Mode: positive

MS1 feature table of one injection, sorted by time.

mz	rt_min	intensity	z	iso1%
663.672	17.18	1.2e1	-	-
582.604	17.19	3.9e1	-	-
632.604	17.19	3.7e1	-	-
442.303	17.19	2.9e1	-	-
591.549	17.19	2.4e1	-	-
686.227	17.19	2.1e1	-	-
498.504	17.19	2.0e1	-	-
537.515	17.19	1.9e1	-	-
559.494	17.19	1.8e1	-	-
703.668	17.19	1.5e1	-	-
677.681	17.19	1.4e1	-	-
583.485	17.19	1.1e1	-	-
105.957	17.19	9.9e0	-	-
564.548	17.20	3.7e1	-	-
540.539	17.20	3.4e1	-	-
684.199	17.20	3.2e1	-	-
602.571	17.20	3.1e1	-	-
575.525	17.20	3.0e1	-	-
538.537	17.20	3.0e1	-	-
534.497	17.20	2.7e1	-	-
671.629	17.20	1.5e1	-	-
624.533	17.20	1.1e1	-	-
619.420	17.20	1.1e1	-	-
622.628	17.21	4.4e1	-	-
644.609	17.21	3.3e1	-	-
355.284	17.21	2.9e1	-	-
265.967	17.21	2.4e1	-	-
626.627	17.21	1.5e1	-	-
653.690	17.21	1.3e1	-	-
149.028	17.21	9.1e0	-	-
554.562	17.22	3.7e1	-	-
646.615	17.22	3.1e1	-	-
565.546	17.22	2.7e1	-	-
686.652	17.22	2.3e1	-	-
526.528	17.22	1.9e1	-	-
518.469	17.22	1.7e1	-	-
732.729	17.22	1.5e1	-	-
480.466	17.22	1.3e1	-	-
443.336	17.23	4.0e1	-	-
579.555	17.23	3.3e1	-	-
524.511	17.23	2.8e1	-	-
589.550	17.23	2.4e1	-	-
508.483	17.23	2.1e1	-	-
627.567	17.23	1.9e1	-	-
102.093	17.23	1.3e1	-	-
527.433	17.23	1.0e1	-	-
452.382	17.23	7.3e0	-	-
478.439	17.23	7.3e0	-	-
608.607	17.23	4.6e1	1	61
616.572	17.23	3.9e1	-	-
624.643	17.23	3.7e1	-	-
577.549	17.23	3.2e1	-	-
522.509	17.23	2.5e1	-	-
621.626	17.23	2.3e1	-	-
525.517	17.23	2.1e1	-	-
250.176	17.23	1.9e1	-	-
673.632	17.23	1.7e1	-	-
236.979	17.23	1.4e1	-	-
637.544	17.23	8.1e0	-	-
604.589	17.24	4.5e1	-	-
662.661	17.24	3.5e1	-	-
550.536	17.24	3.3e1	-	-
591.560	17.24	3.0e1	-	-
611.630	17.24	1.7e1	-	-
632.615	17.25	4.1e1	-	-
637.646	17.25	2.0e1	-	-
570.484	17.25	2.0e1	-	-
498.512	17.25	1.2e1	-	-
655.592	17.25	1.0e1	-	-
712.216	17.25	5.1e0	-	-
391.290	17.26	2.2e1	-	-
158.968	17.26	2.0e1	-	-
545.476	17.26	1.5e1	-	-
102.070	17.26	7.4e0	-	-
568.567	17.27	4.3e1	-	-
648.646	17.27	4.1e1	-	-
563.534	17.27	2.6e1	-	-
442.319	17.27	2.3e1	-	-
535.502	17.27	2.0e1	-	-
635.645	17.27	1.6e1	-	-
598.637	17.27	1.6e1	-	-
576.548	17.28	3.2e1	-	-
589.545	17.28	2.4e1	-	-
645.597	17.28	2.0e1	-	-
546.496	17.28	1.9e1	-	-
555.567	17.28	1.3e1	-	-
540.434	17.28	1.1e1	-	-
509.498	17.28	1.0e1	-	-
578.571	17.28	4.4e1	-	-
652.669	17.28	3.2e1	-	-
487.362	17.28	2.6e1	-	-
406.332	17.28	2.3e1	-	-
570.596	17.28	1.4e1	-	-
124.084	17.28	1.3e1	-	-
620.622	17.29	4.5e1	-	-
577.539	17.29	3.4e1	-	-
217.103	17.29	2.4e1	-	-
672.642	17.29	2.0e1	-	-
111.020	17.29	1.6e1	-	-
484.493	17.29	1.2e1	-	-
638.649	17.30	3.4e1	-	-
331.215	17.30	1.1e1	-	-
315.186	17.30	1.0e1	-	-
173.081	17.30	1.0e1	-	-
377.334	17.30	8.1e0	-	-
530.467	17.31	1.0e1	-	-
146.983	17.32	3.5e1	-	-
560.515	17.32	2.7e1	-	-
682.636	17.32	2.7e1	-	-
688.679	17.32	2.3e1	-	-
326.884	17.32	1.6e1	-	-
594.590	17.33	4.4e1	-	-
618.599	17.33	3.9e1	-	-
603.551	17.33	3.0e1	-	-
538.540	17.33	3.0e1	-	-
551.540	17.33	2.4e1	-	-
665.675	17.33	2.1e1	-	-
129.990	17.33	2.0e1	-	-
573.512	17.33	1.6e1	-	-
708.703	17.33	1.1e1	-	-
544.477	17.33	1.1e1	-	-
130.164	17.33	8.1e0	-	-
634.616	17.34	3.7e1	-	-
182.191	17.34	3.6e1	-	-
603.566	17.34	2.7e1	-	-
112.088	17.34	1.1e1	-	-
724.670	17.34	9.6e0	-	-
593.572	17.34	3.2e1	-	-
565.544	17.34	3.0e1	-	-
617.584	17.34	2.8e1	-	-
549.530	17.34	2.5e1	-	-
574.539	17.34	2.4e1	-	-
597.618	17.34	2.4e1	-	-
512.519	17.34	2.1e1	-	-
542.552	17.34	1.7e1	-	-
522.507	17.35	3.1e1	-	-
674.661	17.35	2.7e1	-	-
581.575	17.35	2.5e1	-	-
229.139	17.35	1.9e1	-	-
102.089	17.35	1.3e1	-	-
234.968	17.35	9.0e0	-	-
591.572	17.36	2.8e1	-	-
633.625	17.36	2.2e1	-	-
547.505	17.36	2.0e1	-	-
671.620	17.36	1.3e1	-	-
596.601	17.37	3.8e1	-	-
538.528	17.37	3.5e1	-	-
658.617	17.37	2.3e1	-	-
558.497	17.37	2.1e1	-	-
656.623	17.37	2.0e1	-	-
469.387	17.37	1.2e1	-	-
157.085	17.37	9.1e0	-	-
721.617	17.37	6.1e0	-	-
552.556	17.38	3.7e1	-	-
524.510	17.38	3.3e1	1	45
625.640	17.38	1.7e1	-	-
646.619	17.39	3.3e1	-	-
441.302	17.39	3.2e1	-	-
158.965	17.39	1.8e1	-	-
304.975	17.39	1.1e1	-	-
718.584	17.39	9.1e0	-	-
622.619	17.39	4.2e1	-	-
487.366	17.39	2.5e1	-	-
676.671	17.40	3.4e1	-	-
686.646	17.40	2.1e1	-	-
480.453	17.40	1.2e1	-	-
550.544	17.41	4.1e1	-	-
607.589	17.41	3.0e1	-	-
479.425	17.41	1.6e1	-	-
584.487	17.41	1.4e1	-	-
679.597	17.41	1.3e1	-	-
690.659	17.42	3.8e1	-	-
624.631	17.42	3.7e1	-	-
547.496	17.42	2.7e1	-	-
443.339	17.42	2.5e1	-	-
626.579	17.42	1.9e1	-	-
585.506	17.42	1.8e1	-	-
612.645	17.42	1.7e1	-	-
669.652	17.42	1.1e1	-	-
102.095	17.42	1.1e1	-	-
567.559	17.43	3.0e1	-	-
548.509	17.43	2.8e1	-	-
496.489	17.43	2.1e1	-	-
510.492	17.43	2.0e1	-	-
660.645	17.44	3.3e1	-	-
581.583	17.44	3.1e1	-	-
574.534	17.44	2.6e1	-	-
551.521	17.44	2.1e1	-	-
648.643	17.45	4.1e1	-	-
630.581	17.45	3.5e1	-	-
605.581	17.45	2.7e1	-	-
217.109	17.45	2.4e1	-	-
534.499	17.45	2.3e1	-	-
647.651	17.45	1.7e1	-	-
691.675	17.45	1.4e1	-	-
651.680	17.45	1.4e1	-	-
438.390	17.45	9.8e0	-	-
632.618	17.45	3.8e1	-	-
355.282	17.45	1.7e1	-	-
555.426	17.45	5.7e0	-	-
596.609	17.46	3.9e1	-	-
603.564	17.46	2.3e1	-	-
229.145	17.46	1.7e1	-	-
481.462	17.46	1.1e1	-	-
493.450	17.46	1.1e1	-	-
444.351	17.46	7.1e0	-	-
604.573	17.47	4.4e1	-	-
498.499	17.47	1.7e1	-	-
663.659	17.47	1.6e1	-	-
530.476	17.47	1.3e1	-	-
111.017	17.47	1.0e1	-	-
339.347	17.48	3.6e1	-	-
646.630	17.48	3.2e1	-	-
545.482	17.48	1.8e1	-	-
556.576	17.48	1.5e1	-	-
610.633	17.49	3.6e1	-	-
568.571	17.49	3.4e1	-	-
560.505	17.49	2.9e1	-	-
573.491	17.49	1.9e1	-	-
508.484	17.49	1.8e1	-	-
750.534	17.49	1.4e1	-	-
659.640	17.49	1.2e1	-	-
173.082	17.49	1.1e1	-	-
482.418	17.49	8.8e0	-	-
634.630	17.50	3.7e1	-	-
660.638	17.50	3.0e1	1	57
635.634	17.50	2.7e1	-	-
619.589	17.50	2.5e1	-	-
618.591	17.50	3.4e1	-	-
676.672	17.50	3.3e1	-	-
265.968	17.50	3.2e1	-	-
549.522	17.50	2.0e1	-	-
510.508	17.50	1.7e1	-	-
492.463	17.50	1.0e1	-	-
662.664	17.51	4.2e1	-	-
494.471	17.51	1.6e1	-	-
491.431	17.51	1.0e1	-	-
550.538	17.52	3.8e1	-	-
591.559	17.52	2.6e1	-	-
605.563	17.52	2.2e1	-	-
732.712	17.52	1.8e1	-	-
538.528	17.53	3.8e1	-	-
583.497	17.53	1.1e1	-	-
157.088	17.53	9.6e0	-	-
760.745	17.53	8.1e0	-	-
632.613	17.54	3.7e1	-	-
572.517	17.54	2.4e1	-	-
215.124	17.54	1.8e1	-	-
733.682	17.54	8.1e0	-	-
540.553	17.55	3.4e1	-	-
601.551	17.55	2.6e1	-	-
553.561	17.55	2.0e1	-	-
582.591	17.56	4.1e1	-	-
562.526	17.56	3.0e1	-	-
692.684	17.56	2.5e1	-	-
672.638	17.56	2.3e1	-	-
524.512	17.56	2.0e1	-	-
112.087	17.56	1.4e1	-	-
483.481	17.56	1.2e1	-	-
671.634	17.56	9.1e0	-	-
576.545	17.57	3.2e1	-	-
579.568	17.57	2.3e1	-	-
554.561	17.58	3.4e1	-	-
190.905	17.58	1.0e1	-	-
273.171	17.59	4.0e1	-	-
783.191	17.59	2.1e1	-	-
636.640	17.60	4.1e1	-	-
684.646	17.60	2.4e1	-	-
443.340	17.60	1.2e1	-	-
136.025	17.60	7.1e0	-	-
624.634	17.61	4.1e1	-	-
578.551	17.61	2.8e1	-	-
124.090	17.61	1.4e1	-	-
511.504	17.61	9.1e0	-	-
530.843	17.61	2.0e1	-	-
694.615	17.61	1.9e1	-	-
556.583	17.61	1.6e1	-	-
714.703	17.61	1.5e1	-	-
535.495	17.61	1.5e1	-	-
767.769	17.61	1.0e1	-	-
662.653	17.62	3.9e1	-	-
564.543	17.62	3.4e1	-	-
870.789	17.62	2.0e1	-	-
575.532	17.62	1.8e1	-	-
558.500	17.62	1.5e1	-	-
566.898	17.63	3.8e1	-	-
601.537	17.63	2.6e1	-	-
537.921	17.63	2.0e1	-	-
259.151	17.63	1.4e1	-	-
705.807	17.63	1.2e1	-	-
628.567	17.64	2.6e1	-	-
586.522	17.64	2.2e1	-	-
544.483	17.64	1.4e1	-	-
596.604	17.65	4.2e1	-	-
574.526	17.65	3.0e1	-	-
540.543	17.65	2.7e1	-	-
658.620	17.65	2.7e1	-	-
680.640	17.65	2.5e1	-	-
938.754	17.65	1.5e1	-	-
528.550	17.65	1.5e1	-	-
504.452	17.65	1.0e1	-	-
564.553	17.66	4.5e1	-	-
603.553	17.66	3.3e1	-	-
587.534	17.66	2.6e1	-	-
702.868	17.66	2.6e1	-	-
197.978	17.66	9.1e0	-	-
623.622	17.67	3.0e1	-	-
642.607	17.67	2.0e1	-	-
339.359	17.67	1.1e1	-	-
605.902	17.67	1.9e1	-	-
590.564	17.68	4.6e1	-	-
457.344	17.68	4.1e1	-	-
770.860	17.68	3.1e1	-	-
640.593	17.68	2.7e1	-	-
577.543	17.68	2.4e1	-	-
518.473	17.68	1.4e1	-	-
715.712	17.68	1.1e1	-	-
620.617	17.69	4.7e1	-	-
648.635	17.69	4.2e1	-	-
609.454	17.69	3.7e1	-	-
538.530	17.69	3.7e1	-	-
633.594	17.69	2.7e1	-	-
680.691	17.69	2.6e1	-	-
145.984	17.69	2.2e1	-	-
514.518	17.69	9.1e0	-	-
624.643	17.70	4.6e1	-	-
650.659	17.70	4.3e1	-	-
576.547	17.70	3.6e1	-	-
644.616	17.70	2.9e1	-	-
413.269	17.70	2.6e1	-	-
673.901	17.70	1.6e1	-	-
497.490	17.70	1.2e1	-	-
552.548	17.71	3.7e1	-	-
616.584	17.71	3.4e1	-	-
565.550	17.71	2.7e1	-	-
613.564	17.71	2.3e1	-	-
661.647	17.71	1.7e1	-	-
170.094	17.71	1.0e1	-	-
479.434	17.71	7.8e0	-	-
590.554	17.72	4.1e1	-	-
630.591	17.72	3.1e1	-	-
600.544	17.72	1.9e1	-	-
766.740	17.72	1.0e1	-	-
605.562	17.72	3.3e1	-	-
704.716	17.72	1.8e1	-	-
527.411	17.72	1.2e1	-	-
620.607	17.73	4.2e1	-	-
617.585	17.73	2.3e1	-	-
537.503	17.73	2.2e1	-	-
339.348	17.73	1.4e1	-	-
566.572	17.74	4.5e1	1	57
602.553	17.74	3.4e1	-	-
565.541	17.74	2.8e1	-	-
718.739	17.74	1.4e1	-	-
544.493	17.74	1.2e1	-	-
604.579	17.75	4.7e1	-	-
636.643	17.75	4.2e1	-	-
690.693	17.75	2.5e1	-	-
672.642	17.75	2.3e1	-	-
663.474	17.75	1.3e1	-	-
550.536	17.76	3.4e1	-	-
621.602	17.76	2.6e1	-	-
539.537	17.76	2.5e1	-	-
560.513	17.76	2.4e1	-	-
534.500	17.76	2.2e1	-	-
663.647	17.76	1.9e1	-	-
520.479	17.76	1.7e1	-	-
558.510	17.76	1.3e1	-	-
579.566	17.77	2.9e1	-	-
129.988	17.77	2.2e1	-	-
546.490	17.77	2.1e1	-	-
158.969	17.78	4.0e1	-	-
609.610	17.78	3.6e1	-	-
603.569	17.78	3.0e1	-	-
636.647	17.79	4.2e1	-	-
596.614	17.79	3.6e1	-	-
649.650	17.80	2.1e1	-	-
107.964	17.82	4.5e1	-	-
152.957	17.82	4.1e1	-	-
336.890	17.82	3.0e1	-	-
488.735	17.83	1.6e1	-	-
124.957	17.84	2.6e1	-	-
130.005	17.86	8.9e0	-	-
253.907	17.87	3.7e1	-	-
425.770	17.87	3.7e1	-	-
163.995	17.87	2.4e1	-	-
109.020	17.87	1.7e1	-	-
293.857	17.88	3.9e1	-	-
341.817	17.88	3.8e1	-	-
353.835	17.88	2.8e1	-	-
370.837	17.89	2.9e1	-	-
296.860	17.89	1.9e1	-	-
348.787	17.89	1.7e1	-	-
273.885	17.90	1.1e1	-	-
371.825	17.90	8.1e0	-	-
156.969	17.91	4.6e1	-	-
420.796	17.91	3.5e1	-	-
131.976	17.91	2.3e1	-	-
508.707	17.91	1.9e1	-	-
201.006	17.92	3.0e1	-	-
